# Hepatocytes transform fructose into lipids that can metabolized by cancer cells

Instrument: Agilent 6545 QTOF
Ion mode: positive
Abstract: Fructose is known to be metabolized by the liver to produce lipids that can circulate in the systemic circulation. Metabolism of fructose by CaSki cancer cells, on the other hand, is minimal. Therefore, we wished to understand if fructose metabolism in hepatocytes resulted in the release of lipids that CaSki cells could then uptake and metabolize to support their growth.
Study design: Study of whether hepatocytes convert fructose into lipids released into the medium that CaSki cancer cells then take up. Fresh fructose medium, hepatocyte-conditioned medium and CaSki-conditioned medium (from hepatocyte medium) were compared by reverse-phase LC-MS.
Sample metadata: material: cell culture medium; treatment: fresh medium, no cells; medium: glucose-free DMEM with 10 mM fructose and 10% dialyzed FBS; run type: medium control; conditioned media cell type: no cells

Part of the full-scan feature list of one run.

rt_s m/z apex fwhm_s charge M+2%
39 412.9 3.2e2 11 - -
40 716.4 2.3e2 2 - -
41 566.8 3.2e2 12 - -
44 487.4 3.5e2 3 - -
45 764.8 3.0e2 3 - -
45 1254.7 4.3e2 33 - -
46 880.8 3.4e2 11 - -
49 214.9 3.6e2 5 - -
52 848.5 3.8e2 17 - -
52 672.4 3.7e2 4 - -
52 880.8 2.8e2 5 - -
53 412.9 4.1e2 3 - -
53 610.8 2.8e2 5 - -
54 440.9 4.4e2 36 - -
55 529.4 3.8e2 20 - -
56 487.4 4.2e2 16 - -
56 892.5 3.3e2 6 - -
57 1452.7 3.1e2 11 - -
58 848.5 3.6e2 3 - -
58 412.9 4.2e2 2 - -
58 880.8 3.1e2 5 - -
58 1166.7 3.1e2 5 - -
59 390.9 4.5e2 20 - -
59 529.4 2.7e2 3 - -
59 1496.6 3.9e2 38 - -
63 760.5 3.9e2 9 - -
64 242.9 4.1e2 18 - -
64 529.4 4.0e2 7 - -
64 1342.7 2.4e2 4 - -
65 566.8 2.5e2 3 - -
69 848.5 2.9e2 3 - -
70 1452.7 3.0e2 5 - -
71 804.5 3.8e2 18 - -
71 716.4 4.0e2 15 - -
73 792.8 4.3e2 10 - -
74 412.9 3.4e2 11 - -
76 768.5 4.6e2 2 - -
77 1100.3 3.6e2 3 - -
77 892.5 2.4e2 3 - -
78 225.2 4.2e2 5 - -
79 174.1 5.5e2 7 - -
79 241.2 4.4e2 4 - -
80 184.1 5.1e2 4 - -
80 180.1 4.9e2 6 - -
80 303.2 5.3e2 3 - -
80 182.1 4.2e2 7 - -
80 368.1 4.2e2 3 - -
80 264.1 3.3e2 9 - -
81 264.9 6.0e2 2 - -
81 163.1 6.0e2 7 - -
81 156.1 5.4e2 4 - -
81 209.1 5.2e2 3 - -
81 181.1 4.6e2 3 - -
81 201.1 4.0e2 2 - -
81 212.1 3.6e2 5 - -
81 157.1 3.6e2 3 - -
81 237.1 2.9e2 4 - -
81 188.1 6.0e2 3 - -
81 251.1 4.9e2 6 - -
81 199.1 4.7e2 6 - -
81 199.1 4.7e2 3 - -
81 206.1 4.6e2 3 - -
81 223.1 4.2e2 2 - -
81 206.1 4.2e2 3 - -
81 222.2 4.2e2 3 - -
81 490.3 4.1e2 7 - -
81 196.1 4.0e2 9 - -
81 609.4 3.3e2 7 - -
82 158.1 5.7e2 5 - -
82 163.1 5.6e2 5 - -
82 181.1 5.1e2 5 - -
82 358.2 4.5e2 6 - -
82 213.1 4.3e2 3 - -
82 155.1 3.5e2 3 - -
82 237.2 3.3e2 3 - -
82 309.2 3.2e2 3 - -
82 534.3 2.8e2 3 - -
82 224.2 2.5e2 3 - -
82 210.2 5.6e2 5 - -
82 150.1 5.6e2 3 - -
82 160.1 5.5e2 5 - -
82 183.1 4.7e2 7 - -
82 229.1 4.3e2 5 - -
82 170.1 4.3e2 2 - -
82 224.1 3.5e2 2 - -
82 213.2 3.4e2 3 - -
82 252.2 3.4e2 6 - -
82 451.2 3.2e2 3 - -
83 207.1 5.8e2 12 - -
83 422.1 5.5e2 5 - -
83 184.2 4.5e2 3 - -
83 179.1 4.4e2 8 - -
83 652.4 4.2e2 6 - -
83 341.1 4.1e2 4 - -
83 200.1 3.8e2 5 - -
83 184.1 3.5e2 3 - -
83 359.1 3.4e2 4 - -
83 223.1 3.3e2 6 - -
83 236.1 2.8e2 4 - -
83 425.2 6.1e2 5 - -
